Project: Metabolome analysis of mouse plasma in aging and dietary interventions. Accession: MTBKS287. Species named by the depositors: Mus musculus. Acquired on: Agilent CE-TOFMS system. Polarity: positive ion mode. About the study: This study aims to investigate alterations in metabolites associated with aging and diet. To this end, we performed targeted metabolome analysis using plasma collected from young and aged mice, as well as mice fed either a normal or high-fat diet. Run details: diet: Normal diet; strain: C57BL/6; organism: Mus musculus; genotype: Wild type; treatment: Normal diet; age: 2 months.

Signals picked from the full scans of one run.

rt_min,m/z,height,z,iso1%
35.57,190.078,4.4e3,-,-
35.57,344.595,4.1e3,-,-
35.57,123.067,2.5e3,-,-
35.58,282.090,1.1e4,-,-
35.58,93.349,1.1e4,-,-
35.58,283.091,7.5e3,-,-
35.58,328.105,3.3e3,-,-
35.58,212.069,2.9e3,-,-
35.59,284.102,5.7e3,-,-
35.59,289.094,3.6e3,-,-
35.60,317.085,6.3e3,-,-
35.60,117.043,6.2e3,-,-
35.60,405.100,6.1e3,1,24
35.60,288.077,5.4e3,-,-
35.60,217.105,2.4e3,-,-
35.60,75.223,2.3e3,-,-
35.60,67.219,2.3e3,-,-
35.61,75.152,7.3e3,-,-
35.61,386.096,5.6e3,-,-
35.61,209.559,5.3e3,-,-
35.61,107.072,4.6e3,-,-
35.61,352.589,4.5e3,2,31
35.61,163.126,4.3e3,-,-
35.61,202.568,4.2e3,-,-
35.61,298.081,3.9e3,-,-
35.61,246.578,2.8e3,-,-
35.61,253.084,2.5e3,-,-
35.61,168.098,2.4e3,-,-
35.61,328.072,2.4e3,-,-
35.61,67.200,2.3e3,-,-
35.62,336.105,3.9e3,2,41
35.62,487.358,2.9e3,-,-
35.63,388.109,2.7e3,-,-
35.64,77.057,2.3e3,-,-
35.65,384.123,7.8e3,-,-
35.65,97.031,6.2e3,-,-
35.65,292.099,4.2e3,-,-
35.65,219.036,4.0e3,-,-
35.65,373.122,3.8e3,-,-
35.65,425.110,3.5e3,-,-
35.65,297.239,3.2e3,-,-
35.65,112.031,3.1e3,-,-
35.65,245.578,2.7e3,-,-
35.65,352.084,2.4e3,-,-
35.65,133.053,2.4e3,-,-
35.67,66.028,7.3e3,-,-
35.67,66.380,5.1e3,-,-
35.67,282.594,4.7e3,-,-
35.67,387.119,2.8e3,-,-
35.68,290.079,6.5e3,-,-
35.68,391.119,2.6e3,-,-
35.68,67.332,2.4e3,-,-
35.69,146.056,5.5e3,-,-
35.70,218.048,1.1e4,-,-
35.70,201.569,6.3e3,-,-
35.70,426.219,3.1e3,-,-
35.70,328.113,2.5e3,-,-
35.71,295.103,1.1e4,-,-
35.71,398.112,7.0e3,-,-
35.71,387.610,3.8e3,-,-
35.71,66.747,3.6e3,-,-
35.72,379.618,3.0e3,-,-
35.72,202.563,2.6e3,-,-
35.73,55.035,6.7e3,-,-
35.74,292.092,3.5e3,-,-
35.75,55.016,5.9e3,-,-
35.75,66.898,3.2e3,-,-
35.77,337.091,6.7e3,-,-
35.77,253.566,2.4e3,-,-
35.78,385.292,3.2e3,-,-
35.79,355.281,7.6e3,-,-
35.79,487.358,2.9e3,-,-
35.79,126.080,2.6e3,-,-
35.79,241.106,2.4e3,-,-
35.80,215.072,2.7e3,-,-
35.81,194.072,1.0e4,-,-
35.81,66.474,5.1e3,-,-
35.81,338.267,2.3e3,-,-
35.82,311.254,8.0e3,1,23
35.83,297.245,4.6e3,-,-
35.83,67.025,3.2e3,-,-
35.83,385.297,2.6e3,-,-
35.83,64.979,2.5e3,-,-
35.83,64.960,2.3e3,-,-
35.84,310.237,4.2e3,-,-
35.87,97.172,3.6e3,-,-
35.88,179.079,2.6e3,-,-
35.88,171.090,2.5e3,-,-
35.88,51.106,2.3e3,-,-
35.89,66.926,3.3e3,-,-
35.89,183.211,2.5e3,-,-
35.90,66.728,3.9e3,-,-
35.91,66.676,4.2e3,-,-
35.91,169.044,4.1e3,-,-
35.93,66.160,1.2e4,-,-
35.93,65.939,9.3e3,-,-
35.93,66.634,4.5e3,-,-
35.94,355.280,6.5e3,-,-
35.95,269.058,9.0e3,1,14
35.95,87.043,8.3e3,-,-
